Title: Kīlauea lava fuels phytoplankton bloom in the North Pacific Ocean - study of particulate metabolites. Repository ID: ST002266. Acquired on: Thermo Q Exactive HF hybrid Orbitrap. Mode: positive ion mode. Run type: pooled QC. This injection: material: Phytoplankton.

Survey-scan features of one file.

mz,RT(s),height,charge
111.021,397,5.4e5,-
102.041,398,4.8e4,-
141.983,398,4.6e4,-
99.014,398,3.1e4,-
156.991,398,2.5e5,-
102.092,398,6.7e4,-
265.123,399,7.0e4,-
468.847,399,3.7e4,-
200.164,400,4.7e4,-
156.991,401,2.2e5,-
343.212,401,6.9e4,-
280.158,401,5.6e4,-
197.020,401,3.4e4,-
112.037,402,3.6e4,-
188.563,402,2.4e5,2
373.179,402,8.2e4,-
679.512,402,3.2e4,-
158.003,402,5.6e5,-
95.050,402,4.0e5,-
340.260,402,8.5e4,2
129.040,402,3.3e4,-
111.021,403,4.6e5,-
205.086,403,5.9e4,-
113.518,403,3.0e4,-
183.010,403,3.1e4,-
135.081,403,3.8e4,-
197.020,403,3.4e4,-
102.301,403,3.4e4,-
260.149,403,3.0e4,-
167.548,404,8.7e4,-
183.988,404,6.2e4,-
101.769,404,3.7e4,-
209.077,404,7.4e4,-
111.522,404,5.5e4,-
102.092,404,7.3e4,-
190.058,404,4.8e4,-
336.869,404,3.5e4,-
95.050,405,3.8e5,-
412.796,405,3.4e4,-
156.991,405,2.1e5,-
94.546,405,1.2e5,-
288.217,405,3.8e4,-
426.270,406,9.3e4,-
141.983,406,5.1e4,-
197.020,406,3.8e4,-
169.017,406,4.6e4,-
209.077,407,7.5e4,-
209.201,407,4.9e4,-
222.621,407,4.9e4,-
95.050,407,3.8e5,-
141.983,407,4.7e4,-
111.522,408,5.5e4,-
309.254,408,4.3e4,-
156.991,408,2.4e5,-
104.009,408,4.6e4,-
111.021,409,5.4e5,-
95.050,409,3.8e5,-
231.143,409,4.8e4,-
197.019,409,3.2e4,-
169.086,410,3.2e4,-
94.546,410,1.3e5,-
169.009,410,6.2e4,-
141.983,410,5.4e4,-
111.522,410,4.4e4,-
307.118,411,8.6e4,-
172.038,411,3.4e4,-
187.126,411,3.2e4,-
90.507,411,3.9e4,-
102.301,412,3.3e4,-
169.009,412,5.4e4,-
338.091,412,4.1e4,-
373.128,412,3.9e4,-
171.034,412,5.1e5,-
156.991,412,2.2e5,-
197.020,412,4.1e4,-
111.522,413,5.9e4,-
112.520,413,3.1e4,-
95.050,413,3.2e5,-
158.003,414,5.3e5,-
214.986,414,3.3e4,-
470.296,414,1.0e5,-
222.619,414,5.9e4,-
111.521,414,4.3e4,-
309.254,415,6.4e4,-
133.084,415,6.1e4,-
134.090,415,5.8e4,-
102.301,415,3.2e4,-
94.546,416,1.3e5,-
95.050,416,3.3e5,-
141.983,416,4.3e4,-
111.021,417,5.8e5,-
158.003,417,5.1e5,-
107.049,417,3.1e4,-
163.075,417,6.4e4,-
90.507,417,3.5e4,-
261.110,417,3.3e4,-
95.050,417,3.3e5,-
143.048,417,3.0e4,-
156.991,418,2.5e5,-
227.128,418,4.6e4,-
197.020,418,3.8e4,-
102.092,418,6.1e4,-
141.984,418,6.1e4,-
214.986,418,3.9e4,-
304.690,418,3.1e4,-
111.522,419,5.0e4,-
99.014,419,3.5e4,-
396.802,419,6.9e4,-
112.037,420,3.3e4,-
94.546,421,1.4e5,-
513.325,421,3.9e4,-
156.991,421,2.2e5,-
514.323,421,1.2e5,1
124.544,422,2.8e5,-
102.043,422,5.6e4,-
141.984,422,5.3e4,-
214.985,422,3.5e4,-
246.170,422,3.2e4,-
157.086,422,3.0e4,-
197.020,422,3.4e4,-
192.138,422,8.5e4,-
215.980,423,1.7e5,-
169.009,423,6.3e4,-
111.021,424,5.6e5,-
156.991,424,2.3e5,-
163.075,424,7.3e4,-
103.032,424,1.8e5,-
169.009,425,6.6e4,-
155.987,425,4.4e4,-
261.110,425,4.3e4,-
239.128,425,4.4e4,-
188.563,425,2.0e5,-
94.546,425,1.4e5,-
246.243,425,1.2e5,-
167.548,426,7.3e4,-
111.021,426,4.5e5,-
456.275,427,1.9e5,1
124.043,427,1.1e5,-
102.092,427,7.2e4,-
111.522,427,5.2e4,-
111.021,428,5.5e5,-
95.050,428,3.2e5,-
214.986,428,3.7e4,-
558.349,428,1.0e5,1
99.014,428,3.2e4,-
102.301,428,3.4e4,-
218.157,429,7.0e4,-
153.011,429,5.6e4,-
148.106,429,4.8e4,-
95.050,429,2.9e5,-
222.620,429,5.6e4,-
223.138,429,4.9e4,-
156.991,429,2.2e5,-
165.068,429,1.0e5,-
111.021,430,5.1e5,-
152.995,430,3.2e5,-
111.021,431,5.5e5,-
222.618,431,5.7e4,-
197.020,431,4.4e4,-
158.003,432,5.2e5,-
637.308,432,3.9e4,-
95.050,432,3.0e5,-
120.024,432,9.6e4,-
168.010,433,7.2e4,-
602.375,433,8.6e4,1
453.344,433,4.8e4,-
156.991,434,2.3e5,-
94.546,434,1.5e5,-
111.024,434,3.1e4,-
230.175,434,2.0e5,1
158.154,434,1.4e5,-
169.009,434,5.9e4,-
199.133,434,3.2e4,-
212.165,435,2.9e5,1
156.991,435,2.0e5,-
183.989,435,5.2e4,-
217.144,435,5.2e4,-
184.170,435,3.0e4,-
337.143,435,4.7e4,-
275.233,435,3.1e4,-
188.563,435,2.2e5,-
141.983,435,5.6e4,-
99.014,436,3.4e4,-
192.976,436,3.1e4,-
95.050,437,3.0e5,-
287.141,438,3.5e4,-
102.301,438,3.7e4,-
260.113,439,1.3e5,-
102.092,439,6.8e4,-
646.401,439,4.4e4,-
95.050,439,2.6e5,-
111.021,440,5.2e5,-
192.062,440,1.3e5,-
123.547,440,3.5e4,-
156.991,440,2.0e5,-
102.026,440,4.3e4,-
102.092,441,8.0e4,-
342.264,441,9.2e4,-
198.017,441,3.4e4,-
141.984,441,5.2e4,-
304.690,441,3.7e4,-
94.546,442,1.6e5,-
223.064,442,7.3e4,-
220.079,442,1.0e5,-
166.064,443,1.3e5,-
156.991,444,2.2e5,-
94.546,444,1.4e5,-
188.563,444,3.0e5,-
216.196,444,1.8e5,-
199.169,444,3.2e4,-
141.983,445,4.4e4,-
276.933,445,3.8e4,-
181.159,445,3.1e4,-
199.566,445,7.7e4,-
198.185,445,7.4e4,-
466.228,445,5.2e4,-
278.027,445,3.7e5,1
180.073,445,1.9e5,-
189.060,445,1.4e5,-
216.096,445,1.4e5,-
199.181,445,1.3e5,-
293.999,445,8.3e4,-
190.058,445,7.9e4,-
187.126,445,7.2e4,-
262.050,445,4.1e4,-
181.072,445,3.6e4,-
171.149,446,7.9e5,1
208.575,446,7.6e5,2
95.050,446,5.8e5,-
196.048,446,3.9e5,2
319.054,446,3.1e5,1
339.069,446,2.2e5,1
156.991,446,2.1e5,-
215.089,446,1.7e5,-
370.066,446,1.6e5,1
167.548,446,1.4e5,-
217.089,446,1.4e5,-
279.159,446,1.4e5,1
391.284,446,9.7e4,1
228.232,446,9.0e4,-
215.087,446,8.9e4,-
102.092,446,8.8e4,-
148.112,446,8.8e4,-
222.619,446,6.7e4,-
185.154,446,5.7e4,-
142.004,446,5.5e4,-
176.554,446,5.3e4,-
186.185,446,5.3e4,-
185.115,446,4.9e4,-
317.091,446,4.5e4,-
214.115,446,4.5e4,-
209.573,446,4.5e4,-
197.020,446,4.4e4,-
199.054,446,4.4e4,-
236.072,446,4.3e4,-
140.143,446,3.7e4,-
214.986,446,3.6e4,-
99.014,446,3.4e4,-
158.003,446,4.9e5,-
215.980,446,1.8e5,-
380.095,446,8.5e4,-
159.030,446,8.1e4,-
274.591,446,3.9e4,-
214.064,446,3.8e4,-
300.106,446,3.7e4,-
119.086,446,3.3e4,-
142.996,446,3.9e4,-
167.143,446,3.8e4,-
290.075,446,3.8e4,-
345.086,446,3.4e4,-
259.148,446,3.2e4,-
111.522,447,6.3e4,-
160.023,447,6.0e4,-
216.096,447,1.1e5,-
274.090,447,1.1e5,-
329.040,447,3.6e4,-
163.075,447,3.0e4,-
213.283,447,4.4e4,-
214.986,447,4.0e4,-
190.541,447,3.3e4,-
102.301,448,3.9e4,-
131.035,448,3.3e4,-
95.050,448,4.6e5,1
180.544,448,3.4e4,-
182.027,448,3.4e4,-
111.021,449,5.3e5,-
199.029,449,5.1e5,-
183.988,449,5.1e4,-
167.548,449,1.1e5,-
295.150,450,8.4e4,-
141.983,450,5.5e4,-
197.020,450,4.5e4,-
102.026,450,4.9e4,-
111.021,450,5.3e5,-
149.023,450,3.6e5,1
189.065,450,3.7e4,-
157.085,450,3.1e4,-
169.122,450,3.0e4,-
158.003,451,4.5e5,-
156.991,451,2.2e5,-
94.546,451,1.6e5,-
146.039,451,1.3e5,-
111.522,451,6.2e4,-
197.020,452,4.2e4,-
158.003,452,4.8e5,-
167.548,452,1.2e5,-
198.017,452,3.3e4,-
345.086,452,3.1e4,-
102.092,453,7.4e4,-
222.618,453,6.4e4,-
141.983,453,4.9e4,-
286.157,453,6.5e4,-
165.070,453,5.5e4,-
183.989,453,5.0e4,-
169.009,454,6.9e4,-
214.986,454,3.6e4,-
167.548,454,8.5e4,-
170.469,455,3.2e4,-
110.060,455,3.0e4,-
156.991,455,2.1e5,-
99.014,455,5.4e4,-
179.064,455,5.0e4,-
171.100,455,3.4e4,-
214.900,455,3.1e4,-
190.979,456,4.5e4,-
156.991,456,2.2e5,-
202.217,456,1.0e5,-
102.092,456,7.3e4,-
94.547,456,1.3e5,-
484.270,456,9.6e4,-
95.050,457,3.6e5,-
102.026,457,5.3e4,-
167.548,457,9.7e4,-
166.991,457,5.9e4,-
208.133,457,4.7e4,-
197.020,457,4.2e4,-
218.937,457,3.0e4,-
175.003,458,3.0e4,-
102.092,458,6.8e4,-
141.984,458,5.3e4,-
173.959,459,3.1e4,-
99.014,459,3.7e4,-
214.180,459,1.8e5,1
149.988,459,3.0e4,-
111.021,459,5.2e5,-
267.159,460,8.4e4,-
214.986,460,3.8e4,-
99.014,460,3.6e4,-
249.148,460,3.0e4,-
141.983,460,4.4e4,-
197.020,460,5.4e4,-
247.246,461,3.5e5,-
156.991,461,2.1e5,-
274.993,461,8.5e4,-
102.092,461,8.3e4,-
197.154,462,4.9e4,-
183.989,462,4.8e4,-
168.016,462,4.7e5,-
138.995,462,1.4e5,-
102.301,463,3.9e4,-
211.062,463,3.2e4,-
94.546,463,1.4e5,-
112.520,463,3.0e4,-
197.020,465,5.1e4,-
141.984,465,4.4e4,-
165.114,465,3.0e4,-
209.077,465,1.2e5,-
102.026,465,6.1e4,-
101.769,465,4.1e4,-
213.283,465,3.0e4,-
188.563,466,3.2e5,-
189.065,466,3.5e4,-
156.991,466,2.0e5,-
102.026,466,4.7e4,-
146.519,466,3.0e4,-
111.522,466,5.0e4,-
141.983,467,4.2e4,-
94.546,469,1.4e5,-
111.522,469,5.0e4,-
276.015,469,5.4e4,-
214.986,469,4.0e4,-
309.131,470,6.8e4,-
102.092,470,6.1e4,-
304.175,470,3.9e4,-
111.020,470,4.7e5,-
183.988,470,5.4e4,-
141.983,470,4.5e4,-
113.060,470,5.3e4,-
183.988,471,5.0e4,-
197.020,471,4.1e4,-
111.021,471,5.1e5,-
94.546,471,1.2e5,-
290.269,472,5.7e4,-
156.991,472,2.1e5,-
102.026,472,6.5e4,-
173.959,472,3.2e4,-
262.238,473,9.1e4,-
218.157,473,4.3e4,-
141.983,473,4.2e4,-
95.050,473,2.4e5,-
